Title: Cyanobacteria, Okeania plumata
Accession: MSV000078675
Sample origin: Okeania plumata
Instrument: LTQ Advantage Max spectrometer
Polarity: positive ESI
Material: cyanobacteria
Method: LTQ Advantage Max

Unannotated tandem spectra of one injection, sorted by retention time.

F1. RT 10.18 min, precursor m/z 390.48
ms2 <- data.frame(mz = c(119.991, 165.933, 199.059, 201.226, 220.134, 255.166, 259.283, 263.077, 275.234, 277.168, 287.348, 288.205, 291.023, 294.246, 302.295, 315.349, 317.209, 318.246, 319.333, 325.188, 332.870, 334.034, 345.306, 347.172, 355.253, 358.366, 359.307, 360.318, 363.180, 367.330, 372.203, 373.178, 374.695, 378.912, 381.138, 382.028),
  intensity = c(7, 52, 7, 8, 7, 7, 7, 6, 7, 25, 15, 7, 7, 8, 11, 14, 11, 15, 27, 7, 10, 13, 8, 10, 9, 25, 14, 15, 18, 17, 44, 100, 14, 32, 49, 56))

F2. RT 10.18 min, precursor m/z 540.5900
ms2 <- data.frame(mz = c(313.071, 379.149, 392.736, 409.093, 424.267, 425.162, 426.462, 441.417, 443.507, 453.220, 455.157, 458.306, 459.555, 467.137, 474.267, 476.659, 478.154, 486.157, 488.785, 495.679, 496.470, 497.316, 501.527, 504.360, 508.174, 509.053, 510.162, 512.173, 513.081, 515.661, 522.234, 523.402, 525.985, 530.475, 531.173, 531.985),
  intensity = c(12, 35, 11, 12, 18, 17, 29, 17, 11, 11, 12, 10, 10, 14, 25, 13, 18, 30, 11, 13, 25, 18, 10, 13, 20, 18, 15, 11, 18, 12, 100, 32, 11, 18, 18, 38))

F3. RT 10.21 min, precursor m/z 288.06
ms2 <- data.frame(mz = c(92.984, 114.860, 121.106, 129.047, 129.916, 131.984, 174.101, 175.138, 177.181, 179.207, 190.109, 191.170, 203.114, 204.165, 205.144, 213.791, 217.264, 224.985, 227.089, 228.264, 230.856, 242.126, 247.221, 255.977, 258.160, 259.728, 265.133, 267.153, 270.268, 272.235, 274.203, 279.305),
  intensity = c(4, 6, 7, 5, 4, 6, 10, 34, 18, 10, 19, 19, 10, 35, 14, 7, 27, 7, 7, 37, 18, 47, 5, 41, 6, 51, 18, 15, 100, 21, 8, 8))

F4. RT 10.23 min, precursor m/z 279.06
ms2 <- data.frame(mz = c(86.122, 106.869, 120.007, 125.076, 134.908, 137.084, 148.892, 153.022, 160.081, 166.051, 169.019, 172.032, 178.021, 178.924, 179.872, 192.943, 198.181, 200.012, 211.211, 218.946, 220.221, 220.821, 230.982, 233.099, 235.269, 236.075, 237.036, 243.265, 247.220, 248.742, 251.064, 255.172, 261.203, 269.921, 273.246, 273.867),
  intensity = c(20, 14, 18, 11, 6, 24, 73, 26, 4, 15, 4, 7, 6, 4, 6, 4, 4, 9, 4, 11, 11, 5, 19, 40, 6, 7, 12, 4, 27, 22, 24, 3, 100, 21, 4, 7))

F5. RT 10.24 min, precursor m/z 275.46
ms2 <- data.frame(mz = c(90.943, 94.943, 105.031, 117.018, 119.046, 129.064, 130.941, 133.006, 135.081, 145.018, 147.006, 157.029, 159.128, 161.003, 171.166, 173.133, 177.063, 181.185, 183.115, 185.104, 187.116, 189.163, 191.132, 197.193, 201.120, 202.233, 211.090, 213.180, 215.205, 229.179, 231.285, 233.082, 239.176, 247.309, 257.285, 258.154),
  intensity = c(16, 6, 28, 7, 18, 8, 20, 39, 8, 32, 46, 14, 72, 54, 13, 41, 8, 6, 23, 7, 10, 8, 6, 31, 7, 6, 15, 8, 12, 30, 6, 17, 40, 9, 100, 7))

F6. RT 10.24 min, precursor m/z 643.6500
ms2 <- data.frame(mz = c(425.049, 460.428, 464.009, 481.464, 494.155, 510.359, 512.194, 513.215, 527.681, 528.528, 529.443, 530.199, 541.595, 544.356, 554.466, 560.218, 561.393, 562.970, 568.219, 574.449, 583.478, 587.233, 589.886, 599.579, 605.826, 608.632, 609.921, 611.219, 612.643, 618.945, 625.359, 626.214, 627.287, 628.157, 628.888, 634.408),
  intensity = c(14, 15, 14, 45, 16, 21, 43, 25, 25, 32, 44, 26, 21, 15, 21, 21, 25, 18, 29, 24, 24, 23, 15, 21, 15, 23, 15, 42, 29, 15, 95, 100, 53, 24, 15, 64))

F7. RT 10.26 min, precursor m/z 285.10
ms2 <- data.frame(mz = c(109.122, 120.960, 160.926, 174.876, 176.970, 194.989, 203.204, 215.183, 222.967, 226.269, 228.077, 229.214, 235.218, 243.282, 252.917, 257.232, 267.104, 270.222, 270.981, 275.894),
  intensity = c(4, 8, 4, 5, 10, 4, 4, 3, 9, 5, 3, 4, 20, 8, 47, 6, 68, 53, 100, 9))

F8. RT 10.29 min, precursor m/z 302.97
ms2 <- data.frame(mz = c(161.125, 189.168, 200.767, 206.792, 208.891, 213.160, 224.881, 232.004, 238.766, 245.826, 257.135, 259.266, 263.058, 267.234, 275.174, 280.953, 285.136, 287.971, 296.874),
  intensity = c(5, 5, 7, 4, 11, 6, 3, 3, 5, 4, 54, 12, 4, 3, 3, 6, 100, 6, 3))

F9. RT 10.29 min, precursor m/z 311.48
ms2 <- data.frame(mz = c(107.085, 121.027, 131.164, 135.978, 161.138, 177.185, 181.188, 192.102, 227.239, 230.162, 235.045, 237.285, 241.280, 251.178, 254.903, 256.074, 256.732, 262.017, 265.250, 266.144, 268.217, 269.301, 275.109, 279.238, 281.131, 282.094, 282.859, 283.866, 288.913, 290.982, 293.195, 294.272, 295.722, 302.164, 303.316, 306.757),
  intensity = c(16, 16, 12, 14, 10, 49, 10, 12, 18, 16, 18, 15, 31, 22, 25, 15, 32, 21, 31, 14, 19, 25, 90, 46, 20, 11, 11, 26, 23, 11, 100, 74, 38, 18, 30, 20))

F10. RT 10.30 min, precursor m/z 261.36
ms2 <- data.frame(mz = c(84.906, 85.917, 97.058, 107.041, 113.043, 115.035, 117.063, 118.918, 133.131, 135.169, 145.051, 147.167, 149.130, 159.184, 161.082, 166.208, 169.085, 173.095, 181.102, 186.989, 190.975, 197.232, 201.115, 211.133, 215.272, 217.164, 219.216, 225.146, 243.163, 245.134),
  intensity = c(34, 11, 4, 3, 42, 6, 5, 7, 4, 5, 7, 83, 13, 14, 15, 4, 6, 15, 7, 20, 6, 10, 28, 4, 34, 4, 6, 29, 100, 6))

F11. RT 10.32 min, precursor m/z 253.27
ms2 <- data.frame(mz = c(95.104, 99.071, 109.109, 123.162, 124.999, 127.065, 135.076, 137.041, 149.109, 154.934, 165.010, 166.074, 166.997, 169.095, 175.155, 177.130, 179.151, 183.015, 193.202, 197.092, 207.181, 217.215, 221.069, 225.156, 225.942, 230.084, 235.142, 236.253, 249.937),
  intensity = c(5, 3, 6, 11, 3, 5, 7, 12, 8, 3, 7, 6, 5, 7, 5, 4, 5, 4, 10, 9, 18, 37, 4, 100, 3, 9, 97, 3, 15))

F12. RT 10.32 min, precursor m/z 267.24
ms2 <- data.frame(mz = c(177.230, 209.051, 217.081, 235.155, 239.225, 249.124),
  intensity = c(7, 16, 17, 100, 3, 7))

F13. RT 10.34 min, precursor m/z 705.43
ms2 <- data.frame(mz = c(294.133, 412.184, 424.478, 451.976, 511.833, 523.177, 540.206, 543.001, 544.832, 571.317, 574.135, 587.461, 589.455, 592.419, 600.960, 608.975, 616.048, 621.741, 637.705, 639.153, 643.602, 645.786, 650.580, 654.899, 661.121, 662.518, 669.257, 670.447, 673.325, 674.927, 678.274, 679.885, 686.506, 687.244, 688.274, 689.914),
  intensity = c(14, 32, 17, 44, 20, 81, 80, 16, 14, 18, 23, 14, 20, 20, 15, 14, 21, 19, 18, 18, 21, 48, 17, 29, 15, 21, 43, 15, 17, 20, 20, 26, 26, 100, 64, 15))

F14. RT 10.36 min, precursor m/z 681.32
ms2 <- data.frame(mz = c(435.120, 519.428, 521.399, 534.262, 535.196, 550.187, 551.238, 562.315, 565.568, 566.549, 567.411, 568.403, 574.896, 579.682, 582.181, 583.429, 591.154, 600.116, 607.140, 617.509, 627.375, 636.609, 638.617, 641.042, 644.077, 644.928, 648.038, 649.286, 650.088, 651.529, 662.483, 663.343, 664.340, 665.357, 671.820, 672.602),
  intensity = c(9, 14, 12, 12, 12, 27, 12, 9, 15, 15, 16, 24, 13, 10, 14, 10, 19, 28, 14, 17, 12, 10, 9, 10, 14, 14, 9, 20, 19, 16, 51, 100, 21, 35, 15, 21))

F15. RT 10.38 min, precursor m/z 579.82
ms2 <- data.frame(mz = c(378.281, 396.480, 414.036, 415.295, 420.245, 447.892, 448.973, 463.852, 464.970, 466.168, 467.315, 488.233, 498.285, 498.979, 503.521, 513.683, 514.620, 521.524, 536.329, 540.234, 541.557, 544.120, 546.676, 547.427, 548.350, 549.498, 550.890, 558.167, 561.308, 562.245, 562.888, 563.780, 565.708, 569.787, 570.512, 571.444),
  intensity = c(17, 20, 22, 16, 13, 35, 45, 18, 21, 48, 25, 17, 23, 27, 15, 29, 18, 21, 28, 14, 18, 30, 14, 27, 38, 30, 14, 35, 60, 100, 29, 40, 13, 23, 39, 20))

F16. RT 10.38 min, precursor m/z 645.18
ms2 <- data.frame(mz = c(299.836, 370.947, 385.030, 459.298, 483.388, 486.144, 496.172, 508.207, 513.164, 514.250, 526.038, 531.455, 533.404, 555.723, 558.860, 564.041, 570.427, 573.547, 577.362, 579.237, 581.239, 582.512, 585.677, 594.668, 595.497, 608.895, 610.557, 613.121, 618.365, 622.872, 626.338, 627.417, 628.726, 632.511, 634.900, 636.128),
  intensity = c(11, 10, 14, 12, 12, 9, 10, 11, 12, 49, 34, 20, 16, 18, 10, 10, 9, 9, 13, 11, 10, 25, 9, 11, 8, 27, 12, 13, 12, 9, 30, 100, 18, 9, 12, 30))

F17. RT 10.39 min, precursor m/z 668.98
ms2 <- data.frame(mz = c(439.140, 440.108, 457.265, 506.294, 521.542, 522.314, 523.476, 536.247, 537.184, 553.286, 554.352, 555.423, 556.561, 567.385, 576.452, 578.562, 579.258, 597.184, 604.925, 605.782, 607.436, 612.547, 619.059, 625.343, 632.368, 636.391, 637.552, 638.781, 646.598, 649.882, 650.703, 651.413, 652.290, 653.160, 659.823, 660.844),
  intensity = c(15, 13, 71, 34, 12, 45, 15, 21, 30, 40, 21, 20, 12, 15, 18, 13, 16, 13, 15, 14, 13, 14, 17, 15, 28, 16, 14, 12, 12, 26, 85, 100, 32, 40, 46, 14))

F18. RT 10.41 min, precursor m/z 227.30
ms2 <- data.frame(mz = c(85.929, 94.943, 96.975, 109.108, 111.042, 135.087, 149.134, 154.081, 171.061, 182.070, 191.176, 199.201, 209.044, 213.099),
  intensity = c(43, 10, 4, 5, 3, 9, 4, 9, 3, 99, 18, 100, 19, 3))

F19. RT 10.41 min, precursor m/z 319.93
ms2 <- data.frame(mz = c(134.123, 141.997, 171.147, 172.042, 174.092, 181.206, 183.198, 205.837, 220.109, 229.087, 240.002, 244.765, 257.884, 261.107, 262.784, 266.058, 270.238, 273.270, 280.006, 282.306, 291.050, 292.239, 301.299, 302.230, 303.372, 304.046, 307.907, 310.033, 310.936, 311.853),
  intensity = c(5, 5, 7, 7, 6, 6, 5, 10, 7, 17, 6, 18, 13, 10, 18, 13, 7, 10, 12, 17, 27, 32, 96, 100, 22, 7, 15, 69, 47, 8))

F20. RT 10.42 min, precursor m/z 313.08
ms2 <- data.frame(mz = c(90.921, 140.928, 149.047, 153.173, 184.093, 195.142, 196.152, 199.136, 204.167, 204.936, 209.102, 213.037, 215.111, 227.146, 243.059, 245.235, 253.099, 254.291, 256.088, 256.779, 263.110, 267.147, 274.944, 277.113, 281.103, 283.769, 285.201, 290.719, 295.118, 298.952, 303.685),
  intensity = c(11, 8, 48, 4, 5, 9, 5, 3, 15, 100, 40, 35, 6, 38, 4, 3, 7, 10, 6, 6, 6, 3, 8, 5, 21, 4, 8, 7, 48, 12, 6))

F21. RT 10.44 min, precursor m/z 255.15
ms2 <- data.frame(mz = c(81.087, 126.842, 151.183, 163.075, 176.814, 191.130, 195.129, 198.094, 198.772, 201.056, 209.142, 212.998, 219.198, 223.222, 227.069, 237.019, 238.112),
  intensity = c(3, 3, 10, 6, 3, 11, 5, 13, 28, 15, 13, 7, 55, 3, 48, 100, 7))

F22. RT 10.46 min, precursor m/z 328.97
ms2 <- data.frame(mz = c(120.122, 148.021, 148.824, 152.161, 180.179, 182.095, 184.139, 185.038, 198.145, 209.222, 233.734, 246.747, 250.837, 253.171, 261.167, 269.094, 271.128, 272.194, 275.220, 283.158, 285.290, 293.127, 294.065, 297.331, 299.097, 301.195, 301.897, 311.066, 313.216, 313.834, 317.261, 318.926, 322.211, 327.153),
  intensity = c(4, 13, 6, 7, 5, 5, 5, 9, 5, 10, 6, 11, 9, 25, 6, 8, 6, 7, 4, 20, 19, 7, 11, 13, 9, 8, 11, 100, 11, 4, 8, 5, 8, 7))

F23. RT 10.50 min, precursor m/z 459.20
ms2 <- data.frame(mz = c(186.975, 215.035, 245.200, 282.995, 288.217, 305.322, 328.081, 338.981, 343.976, 345.789, 376.388, 378.313, 380.318, 381.843, 386.420, 388.337, 399.204, 405.845, 406.751, 409.422, 410.374, 413.260, 414.250, 415.207, 423.300, 426.710, 429.349, 430.320, 434.128, 437.372, 438.754, 440.933, 442.027, 443.401, 450.056, 451.088),
  intensity = c(11, 30, 50, 8, 4, 5, 100, 7, 11, 9, 10, 8, 6, 5, 4, 5, 7, 6, 4, 7, 6, 6, 5, 5, 20, 9, 7, 5, 5, 9, 7, 37, 6, 19, 45, 9))

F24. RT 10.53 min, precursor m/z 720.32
ms2 <- data.frame(mz = c(536.469, 544.121, 554.722, 558.222, 579.967, 606.390, 607.402, 608.326, 620.121, 621.018, 622.309, 631.854, 638.560, 639.487, 654.484, 655.366, 660.512, 662.658, 666.542, 667.219, 669.564, 676.350, 679.247, 684.145, 687.361, 688.234, 689.254, 689.975, 690.710, 692.543, 700.179, 701.495, 702.512, 703.461, 704.326, 710.584),
  intensity = c(15, 12, 19, 16, 15, 26, 15, 17, 13, 15, 16, 12, 15, 16, 49, 20, 13, 17, 20, 12, 14, 39, 15, 12, 18, 14, 34, 26, 12, 13, 22, 100, 92, 35, 16, 45))

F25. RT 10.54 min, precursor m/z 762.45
ms2 <- data.frame(mz = c(574.255, 597.336, 599.336, 600.240, 601.296, 613.563, 614.206, 616.229, 630.241, 631.150, 646.611, 649.581, 655.768, 664.407, 672.018, 672.714, 680.971, 681.929, 689.205, 696.060, 699.613, 708.617, 714.673, 717.530, 718.465, 722.513, 723.399, 730.294, 731.374, 740.098, 743.198, 744.277, 745.343, 746.282, 750.957, 753.188),
  intensity = c(18, 15, 12, 18, 23, 17, 16, 13, 17, 16, 31, 13, 11, 12, 14, 14, 15, 10, 14, 21, 18, 17, 15, 38, 21, 11, 12, 34, 29, 16, 26, 100, 42, 23, 22, 20))

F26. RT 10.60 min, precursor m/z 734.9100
ms2 <- data.frame(mz = c(421.316, 553.289, 570.188, 571.940, 573.203, 575.292, 587.611, 602.003, 603.383, 619.572, 620.491, 635.744, 652.997, 659.613, 664.312, 668.826, 673.135, 674.655, 676.610, 689.186, 690.390, 691.216, 691.866, 698.495, 702.405, 703.434, 707.357, 709.846, 715.947, 716.607, 717.459, 718.370, 719.277, 721.885, 723.347, 724.432),
  intensity = c(11, 14, 13, 26, 23, 13, 15, 14, 17, 12, 16, 23, 22, 11, 11, 11, 17, 20, 13, 20, 14, 19, 16, 12, 26, 33, 12, 12, 72, 100, 45, 19, 13, 16, 23, 26))

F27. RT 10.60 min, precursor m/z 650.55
ms2 <- data.frame(mz = c(426.721, 467.096, 484.723, 485.520, 488.558, 492.282, 503.376, 519.157, 522.373, 528.716, 536.430, 537.589, 542.657, 543.851, 548.252, 561.157, 563.380, 565.873, 568.559, 569.520, 570.474, 582.285, 588.143, 592.452, 603.920, 606.474, 614.636, 618.393, 619.518, 628.724, 632.360, 633.317, 636.662, 640.873, 641.662, 642.403),
  intensity = c(10, 11, 17, 10, 15, 10, 16, 16, 9, 13, 15, 12, 14, 20, 12, 15, 9, 14, 18, 22, 17, 14, 11, 22, 30, 16, 13, 17, 19, 13, 100, 56, 12, 23, 28, 10))

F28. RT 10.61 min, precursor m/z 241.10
ms2 <- data.frame(mz = c(97.104, 123.143, 135.136, 152.933, 157.070, 163.050, 167.053, 171.053, 181.215, 185.165, 190.894, 195.098, 199.238, 201.772, 205.119, 208.266, 211.001, 213.257, 223.125, 224.178, 225.952, 229.019, 232.290),
  intensity = c(4, 5, 8, 4, 4, 9, 3, 6, 5, 6, 6, 7, 7, 5, 28, 4, 4, 10, 100, 10, 15, 4, 17))

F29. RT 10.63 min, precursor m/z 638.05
ms2 <- data.frame(mz = c(462.768, 475.380, 476.218, 490.712, 506.333, 507.182, 522.327, 524.488, 539.208, 544.723, 556.954, 566.362, 571.156, 572.763, 575.436, 577.422, 578.244, 585.103, 589.957, 593.641, 594.506, 597.864, 601.211, 605.354, 606.605, 607.692, 610.657, 611.464, 615.241, 619.303, 620.266, 621.326, 622.207, 626.409, 628.493, 629.410),
  intensity = c(11, 13, 11, 11, 14, 18, 12, 28, 21, 15, 25, 12, 15, 20, 13, 11, 24, 19, 12, 17, 22, 13, 22, 34, 27, 14, 14, 10, 20, 100, 89, 11, 25, 10, 32, 20))

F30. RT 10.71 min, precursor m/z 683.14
ms2 <- data.frame(mz = c(441.231, 495.172, 504.109, 550.435, 555.877, 566.877, 567.766, 568.744, 570.218, 583.957, 592.954, 594.573, 596.267, 601.711, 618.401, 621.429, 625.063, 633.591, 634.586, 640.625, 650.322, 651.481, 652.609, 654.444, 658.096, 659.178, 661.364, 662.579, 664.560, 665.510, 667.183, 668.048, 668.648, 671.309, 673.529, 674.424),
  intensity = c(11, 10, 12, 11, 11, 28, 14, 24, 14, 13, 17, 12, 16, 28, 12, 12, 14, 15, 10, 10, 32, 24, 14, 13, 27, 11, 23, 19, 68, 100, 23, 10, 13, 25, 14, 29))

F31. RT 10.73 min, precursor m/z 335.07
ms2 <- data.frame(mz = c(115.996, 121.144, 133.074, 147.817, 190.048, 193.180, 209.233, 213.061, 214.947, 221.243, 233.060, 253.935, 259.186, 270.871, 278.170, 288.809, 289.939, 291.233, 296.838, 299.142, 303.312, 307.165, 309.100, 310.047, 311.857, 312.731, 317.096, 319.102, 319.969, 325.954, 327.379),
  intensity = c(5, 5, 4, 5, 3, 10, 7, 5, 10, 5, 4, 4, 3, 5, 12, 13, 10, 4, 8, 4, 100, 7, 10, 4, 17, 7, 54, 5, 7, 45, 7))

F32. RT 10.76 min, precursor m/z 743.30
ms2 <- data.frame(mz = c(401.156, 513.433, 514.301, 578.425, 581.158, 594.463, 603.604, 610.340, 611.709, 627.186, 629.447, 636.015, 653.382, 662.372, 667.398, 679.272, 680.795, 681.791, 686.015, 687.096, 698.218, 699.248, 708.503, 711.442, 713.088, 714.464, 715.571, 718.791, 722.076, 722.947, 724.518, 725.375, 726.625, 727.546, 733.672, 735.198),
  intensity = c(11, 14, 14, 11, 13, 12, 13, 13, 14, 22, 13, 19, 13, 14, 11, 11, 18, 13, 16, 17, 28, 12, 14, 31, 18, 11, 18, 21, 12, 14, 84, 100, 29, 39, 11, 14))

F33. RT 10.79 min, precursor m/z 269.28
ms2 <- data.frame(mz = c(97.035, 120.953, 122.977, 140.881, 148.166, 152.065, 153.078, 154.892, 155.954, 162.973, 164.976, 167.835, 174.988, 177.187, 190.109, 192.865, 195.039, 199.032, 201.088, 203.818, 209.223, 211.225, 212.777, 215.236, 226.196, 228.114, 231.144, 233.058, 237.067, 241.090, 245.936, 247.193, 251.124, 252.101, 253.121, 260.323),
  intensity = c(7, 20, 15, 6, 24, 6, 8, 11, 22, 12, 31, 23, 21, 57, 12, 5, 12, 8, 6, 8, 49, 9, 25, 22, 24, 5, 6, 24, 66, 60, 7, 24, 100, 43, 14, 78))

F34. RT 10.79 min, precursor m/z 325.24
ms2 <- data.frame(mz = c(149.135, 150.966, 165.974, 191.083, 193.814, 199.137, 207.265, 209.195, 210.129, 212.185, 227.188, 244.158, 253.041, 261.886, 278.758, 283.940, 285.170, 289.348, 292.742, 295.255, 301.925, 302.721, 304.898, 305.997, 307.185, 308.237, 315.932, 316.721, 318.243, 323.316),
  intensity = c(3, 7, 7, 4, 4, 11, 4, 4, 6, 18, 4, 14, 4, 8, 10, 4, 11, 21, 4, 4, 20, 7, 4, 9, 100, 7, 43, 8, 3, 4))

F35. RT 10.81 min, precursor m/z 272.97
ms2 <- data.frame(mz = c(107.036, 119.073, 124.934, 171.166, 173.132, 175.226, 176.055, 177.120, 178.921, 181.156, 203.142, 209.063, 215.149, 227.164, 229.160, 231.279, 234.812, 236.920, 241.214, 244.846, 246.132, 250.032, 254.225, 255.269, 257.062, 258.083, 261.031, 264.199, 264.967),
  intensity = c(4, 4, 6, 14, 5, 14, 10, 9, 4, 12, 25, 13, 8, 35, 5, 13, 7, 15, 17, 8, 8, 7, 100, 61, 12, 43, 5, 8, 6))

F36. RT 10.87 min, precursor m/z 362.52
ms2 <- data.frame(mz = c(308.306, 326.243, 344.259, 345.370),
  intensity = c(10, 15, 100, 25))

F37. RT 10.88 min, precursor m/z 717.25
ms2 <- data.frame(mz = c(544.444, 556.898, 569.170, 571.252, 581.204, 585.520, 587.313, 605.263, 625.485, 627.473, 636.242, 640.510, 643.268, 651.131, 654.439, 655.372, 657.664, 661.962, 671.188, 672.465, 673.448, 675.788, 676.569, 683.766, 685.486, 686.389, 688.023, 690.751, 698.563, 699.230, 700.121, 701.312, 702.412, 704.677, 705.303, 708.426),
  intensity = c(21, 33, 21, 22, 23, 44, 18, 33, 31, 25, 51, 20, 19, 27, 42, 23, 55, 21, 36, 94, 22, 21, 19, 19, 38, 30, 22, 38, 100, 98, 44, 26, 22, 23, 23, 46))

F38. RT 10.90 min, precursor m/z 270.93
ms2 <- data.frame(mz = c(80.067, 81.022, 85.994, 118.939, 124.092, 127.048, 146.859, 155.168, 157.829, 159.195, 166.866, 178.015, 183.125, 185.128, 197.123, 205.846, 209.004, 209.854, 211.073, 213.100, 215.244, 221.167, 224.132, 227.190, 229.217, 231.792, 236.817, 239.037, 243.201, 252.231, 253.293, 254.204, 256.145, 260.809, 262.296),
  intensity = c(40, 8, 20, 5, 13, 11, 17, 17, 5, 8, 20, 4, 16, 17, 40, 5, 23, 19, 44, 22, 18, 4, 10, 13, 66, 22, 11, 17, 90, 35, 100, 13, 13, 11, 90))

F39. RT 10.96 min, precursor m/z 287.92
ms2 <- data.frame(mz = c(105.020, 111.025, 116.109, 123.084, 155.016, 163.937, 170.113, 173.169, 175.972, 177.011, 177.980, 187.134, 189.155, 194.185, 199.202, 204.140, 206.228, 214.863, 216.217, 217.213, 231.148, 231.933, 235.109, 237.904, 239.250, 241.129, 242.276, 254.268, 260.237, 265.926, 269.292, 270.126, 274.020, 275.708, 278.927, 283.850),
  intensity = c(22, 15, 18, 12, 19, 12, 13, 21, 18, 46, 13, 32, 47, 31, 19, 27, 17, 36, 41, 19, 42, 29, 43, 16, 23, 19, 81, 36, 33, 32, 32, 54, 14, 15, 100, 39))

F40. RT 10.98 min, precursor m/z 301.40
ms2 <- data.frame(mz = c(118.892, 120.931, 136.975, 144.906, 146.065, 176.977, 178.923, 184.077, 187.074, 191.156, 203.117, 213.068, 220.088, 225.009, 227.115, 228.215, 231.207, 237.942, 242.166, 246.777, 251.746, 255.243, 256.049, 257.194, 258.738, 260.091, 269.075, 273.069, 282.329, 283.195, 284.248, 292.274),
  intensity = c(10, 4, 9, 4, 5, 9, 4, 8, 6, 10, 5, 10, 19, 4, 11, 16, 6, 20, 8, 8, 10, 27, 9, 10, 6, 7, 25, 13, 15, 74, 17, 100))
